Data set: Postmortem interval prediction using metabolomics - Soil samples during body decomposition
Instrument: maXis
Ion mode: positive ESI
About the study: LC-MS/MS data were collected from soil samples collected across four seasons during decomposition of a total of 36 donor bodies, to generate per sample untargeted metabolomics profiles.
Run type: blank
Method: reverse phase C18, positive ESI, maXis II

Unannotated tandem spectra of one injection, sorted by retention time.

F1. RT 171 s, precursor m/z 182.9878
#m/e abundance
89.9453 27
97.9636 13
142.9827 18
159.9412 20
159.9689 100
177.9815 32

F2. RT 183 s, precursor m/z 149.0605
#m/e abundance
105.0324 19
149.0602 100

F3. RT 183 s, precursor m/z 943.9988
#m/e abundance
302.2255 4
318.1434 8
337.0826 8
347.0761 4
487.0532 6
529.0187 7
545.9631 5
599.2073 3
635.3176 5
658.2960 6
661.4217 5
665.3685 4
677.9663 4
678.8267 2
685.0809 3
704.1364 2
718.0063 6
903.0045 4
943.9977 100

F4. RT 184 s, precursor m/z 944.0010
#m/e abundance
258.8735 8
314.8292 8
338.0964 7
357.2162 5
373.1766 11
424.4644 9
445.1002 6
474.8971 8
510.3873 5
541.8499 8
605.1846 9
621.8849 5
628.0167 5
635.3081 7
663.3309 7
725.9841 6
813.2168 12
821.1003 8
902.0033 11
940.6674 8
941.3549 5
943.9944 100

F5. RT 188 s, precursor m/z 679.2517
#m/e abundance
194.0675 1
243.1028 1
274.7198 1
280.3047 1
282.9829 2
314.2244 1
336.9604 1
337.0075 1
337.1053 58
338.0464 2
338.1111 8
339.1136 1
365.0299 2
365.1352 100
366.1357 26
367.0514 1
367.1409 2
637.5286 1

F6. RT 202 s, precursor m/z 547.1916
#m/e abundance
95.0129 3
195.0340 6
233.0738 23
234.0804 5
235.0616 4
239.0703 5
246.9155 5
247.9243 8
277.9279 7
287.1769 3
337.1039 100
338.0708 4
338.1132 33
338.7034 3
339.1042 4
339.1243 4
362.9353 5
408.8801 5
482.9851 4
512.6105 3
525.2046 7
527.0027 5

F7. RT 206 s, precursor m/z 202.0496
#m/e abundance
91.0515 14
187.0107 4
202.0487 100

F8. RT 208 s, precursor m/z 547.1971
#m/e abundance
178.9957 4
233.0775 14
233.8275 2
235.0712 5
328.9170 5
335.2094 5
337.1023 100
338.0680 8
338.1035 31
339.1050 5
351.9896 2
360.9292 2
364.9404 5
389.1001 3
399.9565 4
407.0354 3
410.0382 2
416.9872 3
505.2562 4
509.0814 3
511.1719 5
513.1740 4

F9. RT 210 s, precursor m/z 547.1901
#m/e abundance
133.9736 2
203.0273 3
214.1106 3
231.1088 3
232.9095 4
233.0725 15
234.0784 6
256.9994 4
274.0655 3
278.9752 4
328.9699 4
329.2131 3
337.0268 9
337.1037 100
338.0633 8
338.1061 21
339.0969 5
342.9450 3
383.9501 2
389.8679 3
453.9243 4
545.2689 4

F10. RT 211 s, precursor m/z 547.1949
#m/e abundance
210.9599 4
233.0515 5
233.0823 10
234.0056 5
277.9139 4
292.1655 3
295.9117 2
336.9704 5
337.0080 4
337.1043 100
338.0612 4
338.1099 25
339.1137 5
339.2983 1
340.3063 1
353.2669 2
365.1485 3
431.8899 4
436.0459 2
526.9926 3

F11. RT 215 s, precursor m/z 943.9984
#m/e abundance
130.0060 9
288.8959 8
321.9070 7
337.0908 12
341.2098 10
407.0609 6
488.9903 9
543.8226 6
549.1649 10
565.9583 7
629.1848 7
629.2841 12
663.3600 11
664.3675 5
684.2545 7
686.3664 6
697.2698 5
728.8101 6
845.0219 6
901.9730 10
926.9279 5
943.9865 100

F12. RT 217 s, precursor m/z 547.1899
#m/e abundance
231.0664 4
233.0508 6
233.0803 15
234.1231 6
272.1160 3
285.0753 3
290.0414 4
301.1016 4
337.1076 100
337.7885 4
337.9896 2
338.0637 4
338.1115 30
340.0880 3
365.1405 7
366.1415 6
370.7774 4
406.0399 5
407.0175 2
411.0398 5
503.1612 4

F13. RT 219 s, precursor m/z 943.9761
#m/e abundance
291.0607 55
337.0482 20
337.0859 55
338.1260 80
363.1973 78
365.1288 49
453.9442 84
519.2249 76
565.8792 100
592.2358 30
627.2583 21
633.4342 42
634.2363 24
635.3118 42
808.3008 37
926.7969 22
940.9991 36

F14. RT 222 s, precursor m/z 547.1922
#m/e abundance
95.0148 5
232.0354 5
233.0174 4
233.0764 20
234.0808 7
245.0437 5
247.0108 4
251.1075 4
313.0474 5
314.2079 4
321.9455 4
326.9707 4
335.1798 4
337.0247 6
337.1040 100
338.1099 18
351.1838 4
365.0414 7
365.1376 5
412.0008 4
526.9903 6
536.0084 4

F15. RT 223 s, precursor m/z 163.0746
#m/e abundance
101.0247 10
105.0186 7
105.0321 14
118.0280 18
163.0774 100

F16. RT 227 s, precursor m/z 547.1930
#m/e abundance
133.9706 9
229.9353 5
233.0665 14
235.0797 9
236.9536 6
240.0661 5
247.9901 7
288.9107 7
305.2482 5
321.8896 7
337.0331 8
337.1040 100
338.0715 10
338.1079 34
339.0874 6
339.1231 7
340.1065 7
349.0999 7
350.9623 6
433.9484 7
445.0484 6
526.5027 4

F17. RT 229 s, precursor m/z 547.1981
#m/e abundance
163.0710 7
214.9281 4
233.0785 13
234.0837 5
249.0078 5
306.1523 6
336.9226 4
337.0597 19
337.0998 100
338.0100 8
338.0577 4
338.1103 14
339.1014 5
339.1743 6
342.2684 3
356.2080 6
365.1033 6
365.1308 4
371.0837 2
490.7577 6
506.2595 4
523.9734 5

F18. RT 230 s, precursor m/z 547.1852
#m/e abundance
115.9651 4
153.9929 5
230.0590 4
233.0806 17
233.1111 4
249.0740 6
260.9506 7
263.0587 4
267.1095 5
318.3575 4
337.1039 100
338.1024 41
340.1897 6
405.1488 5
422.1647 3
438.8520 4
511.1369 3

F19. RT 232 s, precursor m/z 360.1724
#m/e abundance
105.0350 8
105.1239 3
106.0317 8
163.0740 100
210.9941 6
237.2299 3
239.2445 4
299.7546 8
339.2237 16
342.2335 7
348.0586 4

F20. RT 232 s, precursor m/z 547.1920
#m/e abundance
115.9392 4
133.9693 4
197.0108 6
217.0827 3
233.0675 12
233.0906 12
234.0451 3
250.0400 3
332.1964 6
336.2694 4
337.0187 7
337.1063 100
337.9466 3
338.1077 13
339.2650 4
341.9312 5
353.1537 5
355.0170 3
365.1216 2
446.9733 3
479.9842 3
530.3225 4

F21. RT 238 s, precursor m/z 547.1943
#m/e abundance
131.9837 3
163.0551 3
185.9451 6
233.0338 3
233.0723 11
244.9231 3
248.9188 3
263.1003 4
271.0757 4
310.8937 2
314.9773 3
318.2692 2
337.1064 100
338.0216 3
338.1078 16
338.8783 2
343.3379 4
360.9609 5
386.9943 2
503.2898 2
527.0034 3
527.0507 4

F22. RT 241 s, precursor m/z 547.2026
#m/e abundance
151.9869 4
163.0754 5
164.0748 3
233.0734 12
267.0521 7
282.9749 8
320.2023 4
334.0746 2
336.9978 4
337.0436 7
337.1001 100
338.0426 5
338.1077 17
338.7616 2
339.0674 4
340.8265 2
363.8372 2
409.0594 5
470.9456 3
511.9141 5
514.1545 5

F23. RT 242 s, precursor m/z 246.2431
#m/e abundance
200.0669 10
228.1769 12
228.2296 13
229.0396 12
246.2465 100

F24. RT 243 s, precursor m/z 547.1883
#m/e abundance
133.9657 7
149.0115 7
200.9968 7
205.0921 7
207.0956 7
233.0564 9
233.0802 38
234.0872 7
243.0829 7
248.9092 6
249.0245 7
283.0302 8
329.2054 6
336.9927 8
337.0395 7
337.0988 100
337.7839 7
338.1062 38
404.1082 10
426.1469 7
508.9720 9
526.9810 7

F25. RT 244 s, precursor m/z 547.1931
#m/e abundance
75.0358 4
78.9547 6
115.9554 6
137.0209 4
233.0318 4
233.0831 14
319.1630 4
337.1046 100
337.8113 3
337.9937 4
338.0457 6
338.1058 19
339.1144 4
347.8658 4
389.0550 5
394.1301 4
411.9409 5
431.9487 4
433.9275 5
454.9354 5
457.0667 4
526.9684 5

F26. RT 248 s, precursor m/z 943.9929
#m/e abundance
197.0490 7
229.8955 9
294.9656 9
340.1831 6
365.1225 5
389.0506 3
432.9936 8
442.0054 10
454.7734 3
523.1765 5
557.1447 4
634.2018 5
664.2473 6
677.9086 5
707.3044 10
789.9789 6
842.7250 6
873.0447 3
882.4205 6
902.0184 4
921.9594 5
943.9884 100

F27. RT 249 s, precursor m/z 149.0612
#m/e abundance
105.0312 14
105.9983 5
149.0593 100

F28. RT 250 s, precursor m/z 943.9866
#m/e abundance
231.0523 16
233.9863 7
330.9388 11
337.1035 20
355.1239 7
365.1172 8
382.2366 5
420.8430 9
446.2454 9
498.1722 10
498.7208 8
629.1021 7
630.0651 8
633.2972 7
636.9954 8
664.3389 10
678.9641 9
681.1396 12
714.7707 6
786.0647 9
941.5153 7
943.9885 100

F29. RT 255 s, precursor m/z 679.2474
#m/e abundance
337.1031 56
338.1057 16
339.1122 4
339.1817 1
365.1344 100
365.2287 1
366.1390 22
367.1096 2
367.1408 4

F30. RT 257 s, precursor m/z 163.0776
#m/e abundance
105.0175 56
105.0342 100

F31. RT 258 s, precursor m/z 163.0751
#m/e abundance
104.9952 6
105.0327 30
135.0388 8
150.0873 13
163.0723 100

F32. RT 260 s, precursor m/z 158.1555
#m/e abundance
90.9811 19
102.0962 5
141.0915 15
158.1572 100

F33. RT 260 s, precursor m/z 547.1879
#m/e abundance
151.8923 2
227.9086 5
233.0781 11
243.9326 9
319.9359 3
327.1801 4
331.1643 3
337.0240 1
337.1088 100
337.2001 4
338.1050 9
339.1022 7
360.1202 1
368.0796 4
407.0389 12
411.9337 4
436.1004 5
505.0029 5
506.0514 3
539.9384 4

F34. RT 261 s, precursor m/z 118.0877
#m/e abundance
118.0628 23
118.0880 100
118.5725 5

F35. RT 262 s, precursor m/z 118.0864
#m/e abundance
118.0872 100

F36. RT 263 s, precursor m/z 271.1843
#m/e abundance
211.1970 100
219.0479 100
252.7551 35

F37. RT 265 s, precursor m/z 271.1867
#m/e abundance
105.0336 8
211.2098 17
229.1835 5
247.0480 8
247.2060 10
248.1932 9
249.0491 5
271.1831 100

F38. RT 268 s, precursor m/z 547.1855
#m/e abundance
221.0839 5
233.0242 3
233.0801 15
234.0732 3
289.2747 3
321.9343 2
336.9442 4
337.1044 100
337.1691 3
338.0652 2
338.1082 12
339.0871 3
365.1423 3
367.1664 3
399.1705 2
436.0827 2
480.3648 2
506.8988 4
511.3430 3
520.9541 3
526.9783 5
545.2913 2

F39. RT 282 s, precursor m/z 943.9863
#m/e abundance
281.0180 15
334.0550 20
337.1097 30
415.1019 16
447.1896 8
470.1077 20
584.1308 14
595.2009 11
631.1224 13
631.2402 11
663.3095 11
665.4063 11
688.8954 8
709.8802 12
775.0664 8
827.0176 10
827.1286 6
926.7882 5
928.0726 13
943.9910 100

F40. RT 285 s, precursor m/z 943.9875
#m/e abundance
233.0935 85
338.2206 85
356.9546 61
395.1104 78
549.0703 70
628.7943 32
629.1636 68
660.4729 59
665.3745 83
695.8211 25
790.0047 100
830.0153 42
860.0751 64
879.1151 46
880.8944 42
888.7039 22
901.9340 27
902.9951 90

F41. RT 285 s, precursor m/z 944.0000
#m/e abundance
263.0935 9
272.9311 7
292.8065 4
337.1040 10
338.0815 14
391.0652 6
419.0765 5
419.9579 6
449.1070 9
489.0109 15
628.9711 4
630.0432 7
648.0833 7
650.9436 5
657.9285 7
691.3690 4
739.0282 5
763.1462 6
833.4592 8
888.3129 4
913.4355 4
944.0005 100

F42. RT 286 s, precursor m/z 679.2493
#m/e abundance
336.9655 2
337.0089 3
337.1069 53
338.0720 3
338.1069 11
339.1083 2
365.0623 8
365.1354 100
366.0439 1
366.1358 21
367.1395 5

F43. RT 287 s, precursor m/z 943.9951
#m/e abundance
265.8947 4
312.9846 3
337.0962 8
360.9738 6
395.0190 5
397.0615 3
525.0624 3
568.0385 4
612.8082 2
629.0394 4
629.0738 6
661.3143 6
661.5366 5
689.3622 3
715.3873 6
769.9659 3
871.7831 5
884.5220 4
926.0072 4
936.7115 3
941.2907 3
944.0044 100

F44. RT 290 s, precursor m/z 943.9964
#m/e abundance
193.1132 13
274.9642 7
303.1317 8
337.0631 11
337.1038 11
354.8382 12
370.1006 6
391.0810 8
439.8647 6
519.2017 6
535.2776 6
540.2374 12
548.8862 6
591.2698 8
599.1089 5
627.1396 6
660.9370 6
688.9718 12
713.9575 7
846.9915 8
882.8031 5
943.9994 100

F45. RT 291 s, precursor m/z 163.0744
#m/e abundance
105.0322 45
163.0757 100

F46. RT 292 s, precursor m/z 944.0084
#m/e abundance
285.1744 9
338.2087 11
354.9724 9
388.9909 7
408.8818 9
419.0612 5
433.1579 5
600.9792 8
605.0086 10
619.0881 4
647.3005 6
880.9648 9
881.9320 6
882.8494 4
906.2456 5
943.9962 100

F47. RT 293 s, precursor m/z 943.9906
#m/e abundance
233.0705 14
234.0835 9
278.9518 7
295.0156 13
337.1118 9
363.0268 6
373.2025 9
391.0879 8
433.1417 8
508.7238 6
510.1638 6
510.9147 8
565.9496 10
629.3731 9
633.1058 11
633.3656 14
657.0090 6
677.9915 6
719.1567 11
776.7990 6
783.0672 8
943.9880 100

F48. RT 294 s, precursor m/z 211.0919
#m/e abundance
98.0284 28
105.0359 15
113.9634 17
117.9508 19
149.0616 100
175.0946 17
179.0722 12
194.1365 18

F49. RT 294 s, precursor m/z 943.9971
#m/e abundance
226.9195 8
233.0462 9
337.1007 12
365.1367 8
467.0304 6
524.1779 8
543.0925 5
566.9335 5
571.1028 5
576.5264 4
590.0890 7
628.7674 2
658.0633 2
658.9380 5
690.8267 6
718.9849 4
779.8698 4
790.9586 2
857.9102 2
944.0002 100

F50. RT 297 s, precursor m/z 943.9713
#m/e abundance
217.1099 69
271.0524 44
299.8763 77
321.1720 56
339.9263 100
360.9388 62
388.8448 87
434.9155 73
437.0752 23
449.0847 54
532.9298 60
566.9725 90
616.0189 21
636.3265 65
644.8300 35
692.7970 69
730.2069 83
815.0625 56
887.2795 42
899.1140 69
923.9239 90

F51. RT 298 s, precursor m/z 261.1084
#m/e abundance
105.0354 100
147.9329 25
181.8369 25
259.1066 30

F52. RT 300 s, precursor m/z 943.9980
#m/e abundance
160.9865 9
288.9203 12
337.0947 6
405.0123 9
415.0432 9
424.0965 9
451.0613 7
605.0624 7
611.0275 8
691.3082 12
780.9429 7
790.9978 5
861.0730 4
861.7111 4
865.4754 7
881.9785 3
905.0022 3
944.0030 100

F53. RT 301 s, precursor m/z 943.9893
#m/e abundance
236.9285 41
272.9322 31
313.2265 47
325.0189 97
365.1291 100
420.8944 81
480.9946 66
483.7092 70
495.0789 91
515.9242 72
545.0192 59
581.3658 42
665.0641 39
678.9540 72
679.7539 22
701.1069 31
820.0565 55
881.2410 45
929.7098 27

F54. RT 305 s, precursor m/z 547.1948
#m/e abundance
233.0771 19
234.0798 6
337.0376 14
337.1033 100
338.1039 16
339.0982 10
339.2523 5
339.7781 3
340.1638 3
365.1249 8
373.1411 4
380.9504 3
462.9904 10
482.9052 3
514.1765 6

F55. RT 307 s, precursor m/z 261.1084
#m/e abundance
142.5943 15
261.1086 100

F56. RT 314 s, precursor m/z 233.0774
#m/e abundance
217.0966 9
233.0788 100

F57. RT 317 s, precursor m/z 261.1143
#m/e abundance
132.9823 88
242.9362 100

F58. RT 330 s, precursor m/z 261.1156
#m/e abundance
243.1279 100

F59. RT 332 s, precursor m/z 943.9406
#m/e abundance
309.0318 87
315.1912 96
337.1025 84
338.0666 100
365.1318 80
389.0119 82
409.9122 82
413.9612 78
433.0164 60
435.4809 38
501.0400 56
580.9397 64
632.5502 40
632.9720 38
663.3702 49
901.2218 67
941.5248 67

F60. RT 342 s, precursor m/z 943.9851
#m/e abundance
177.0649 15
193.0946 17
226.9510 12
270.8503 13
365.1358 13
405.1338 9
435.9679 7
446.9843 6
471.1624 6
498.6959 5
537.1176 11
566.9694 6
605.2158 6
693.0000 10
793.4687 7
806.4449 15
885.0140 6
943.9988 100
